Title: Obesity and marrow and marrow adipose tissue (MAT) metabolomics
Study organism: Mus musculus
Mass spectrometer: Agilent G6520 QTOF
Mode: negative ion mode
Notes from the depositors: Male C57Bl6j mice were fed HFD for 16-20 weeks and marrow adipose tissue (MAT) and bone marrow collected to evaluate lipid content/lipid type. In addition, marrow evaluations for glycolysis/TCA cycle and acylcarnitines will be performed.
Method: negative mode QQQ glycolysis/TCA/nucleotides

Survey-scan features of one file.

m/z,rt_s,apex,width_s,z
283.3,113,9.5e3,7,-
255.2,114,8.9e3,11,-
279.2,114,1.3e3,10,-
128.0,115,3.1e3,11,-
569.3,115,1.2e3,26,1
119.0,115,1.2e3,21,-
455.2,116,1.9e3,25,-
389.2,116,1.4e3,16,1
481.2,116,1.3e3,36,-
283.3,117,8.6e3,8,-
543.2,117,2.8e3,30,1
395.2,117,1.1e3,18,-
59.0,118,1.3e3,21,-
565.3,118,1.2e3,17,-
409.2,118,1.0e3,31,-
469.2,119,1.9e3,29,-
567.3,119,1.1e3,30,-
391.2,121,1.0e3,7,-
245.0,123,5.5e3,17,1
247.0,123,3.0e3,17,-
427.2,123,2.3e3,29,-
675.3,123,1.4e3,36,-
617.3,124,3.1e3,30,-
443.2,124,2.4e3,18,-
557.2,124,2.1e3,33,1
485.2,124,2.0e3,34,-
545.2,124,1.7e3,36,-
615.3,124,1.7e3,35,-
541.2,124,1.6e3,36,-
441.2,124,1.5e3,34,-
619.3,124,1.5e3,31,-
407.2,124,1.0e3,29,-
499.2,125,2.4e3,33,-
691.3,125,2.0e3,24,-
501.2,126,3.3e3,28,-
673.3,126,1.3e3,41,-
429.2,129,1.6e3,29,1
621.3,132,3.1e3,14,1
559.2,132,2.5e3,30,1
387.1,132,2.5e3,14,-
573.2,132,2.3e3,29,1
503.2,132,2.1e3,44,-
631.3,132,2.0e3,16,-
371.1,132,1.8e3,14,1
116.9,132,1.6e3,7,-
313.1,132,1.2e3,15,-
373.2,132,1.1e3,30,-
585.3,133,2.4e3,14,1
575.2,134,2.9e3,16,1
445.2,134,2.5e3,16,-
515.2,134,1.8e3,44,-
431.2,134,1.7e3,16,1
623.3,134,1.5e3,15,1
457.2,134,1.4e3,34,1
383.1,134,1.0e3,30,-
411.1,135,5.3e3,17,1
591.2,135,3.2e3,5,1
649.3,135,3.0e3,7,1
461.2,135,3.0e3,9,1
593.3,135,2.7e3,5,1
577.3,135,2.7e3,12,1
519.2,135,2.6e3,13,1
535.2,135,2.6e3,5,1
667.3,135,2.6e3,5,-
633.3,135,2.3e3,16,1
517.2,135,2.2e3,16,1
723.3,135,2.1e3,5,1
651.3,135,2.1e3,6,1
579.3,135,2.1e3,5,1
533.2,135,2.1e3,6,1
653.3,135,2.0e3,5,-
521.2,135,1.9e3,7,-
647.3,135,1.9e3,12,1
707.3,135,1.9e3,6,-
475.2,135,1.8e3,5,1
705.3,135,1.8e3,6,1
605.3,135,1.8e3,5,-
505.2,135,1.8e3,12,1
561.3,135,1.8e3,26,-
459.2,135,1.7e3,15,-
589.3,135,1.7e3,16,1
401.2,135,1.7e3,8,-
531.2,135,1.7e3,9,-
463.2,135,1.6e3,6,-
635.3,135,1.6e3,12,1
537.2,135,1.6e3,6,-
547.2,135,1.6e3,15,-
683.3,135,1.5e3,5,-
689.3,135,1.5e3,17,-
563.3,135,1.5e3,6,-
765.3,135,1.4e3,14,1
385.2,135,1.4e3,15,-
595.3,135,1.4e3,31,1
693.3,135,1.4e3,17,1
473.2,135,1.3e3,36,-
679.3,135,1.3e3,5,-
687.3,135,1.3e3,17,1
629.3,135,1.3e3,16,1
549.2,135,1.3e3,6,-
709.3,135,1.2e3,6,-
763.4,135,1.2e3,7,1
611.3,135,1.2e3,6,-
491.2,135,1.2e3,7,-
645.3,135,1.2e3,16,1
603.3,135,1.2e3,36,-
403.2,135,1.2e3,12,-
685.3,135,1.2e3,6,-
587.3,135,1.2e3,32,-
797.4,135,1.1e3,5,-
749.4,135,1.1e3,13,1
727.3,135,1.1e3,7,-
419.2,135,1.1e3,6,-
711.3,135,1.1e3,5,1
345.1,135,1.1e3,5,-
733.3,135,1.0e3,6,-
741.3,135,1.0e3,5,-
677.3,135,1.0e3,17,-
703.3,135,1.0e3,13,-
609.3,136,2.2e3,5,1
665.3,136,2.2e3,5,1
607.3,136,1.9e3,5,1
725.3,136,1.7e3,4,-
637.3,136,1.7e3,5,1
663.3,136,1.6e3,5,-
721.3,136,1.6e3,5,1
669.3,136,1.5e3,6,-
613.3,136,1.5e3,37,-
661.3,136,1.5e3,8,-
477.2,136,1.4e3,5,-
551.2,136,1.4e3,5,-
695.3,136,1.3e3,4,-
493.2,136,1.3e3,4,-
681.3,136,1.3e3,6,-
779.4,136,1.2e3,5,1
625.3,136,1.1e3,6,-
739.3,136,1.1e3,4,-
255.2,137,1.5e3,4,-
281.2,142,1.1e3,5,-
465.3,146,1.5e3,6,-
421.2,147,1.0e4,7,1
413.1,148,1.5e3,18,1
284.3,148,1.2e3,19,-
283.3,151,5.4e3,16,-
293.2,151,1.8e3,8,1
175.0,153,1.3e3,16,-
309.2,153,1.2e3,6,-
249.0,155,1.5e4,39,1
265.1,155,2.3e3,8,1
325.2,157,3.4e3,8,1
311.2,160,4.1e3,5,1
311.2,163,2.9e3,6,-
297.2,165,1.5e3,10,-
283.3,171,2.6e4,11,1
175.0,171,1.7e3,35,-
256.2,172,1.6e3,24,-
281.2,174,5.0e3,14,1
119.0,175,2.9e3,49,-
313.0,175,1.4e3,22,-
269.2,175,1.3e3,11,-
255.2,177,1.5e4,20,-
251.1,177,1.9e3,10,1
256.2,180,3.2e3,12,-
134.0,184,1.5e3,23,-
245.0,192,1.8e4,47,1
227.2,192,1.5e3,21,-
313.0,192,1.0e3,20,-
427.1,193,3.5e3,35,-
247.0,195,7.4e3,53,-
209.1,197,3.9e3,47,-
391.0,197,2.2e3,47,-
428.1,197,1.0e3,30,-
426.1,200,1.0e3,34,-
199.2,204,1.4e3,17,-
175.0,219,1.2e3,9,-
175.0,244,1.5e3,25,-
289.1,244,1.1e3,27,-
175.0,250,1.9e3,6,-
281.2,258,2.5e3,11,-
255.2,259,9.1e3,114,-
128.0,259,3.7e3,75,-
208.9,259,3.1e3,68,1
173.0,261,1.5e3,66,-
281.2,262,2.3e3,73,-
288.9,262,1.7e3,72,-
249.0,262,1.6e3,36,-
210.9,264,1.2e3,64,-
175.0,267,1.8e3,11,-
249.0,284,1.3e3,7,-
175.0,288,1.7e3,8,-
175.0,291,1.6e3,4,-
279.2,302,1.3e3,31,-
175.0,349,2.2e3,47,-
121.0,352,1.6e3,8,-
175.0,367,2.0e3,16,1
175.0,378,1.9e3,10,-
175.0,383,1.9e3,11,-
208.9,392,3.0e3,94,-
175.0,405,2.3e3,11,-
207.1,415,1.5e3,55,-
210.9,415,1.3e3,52,-
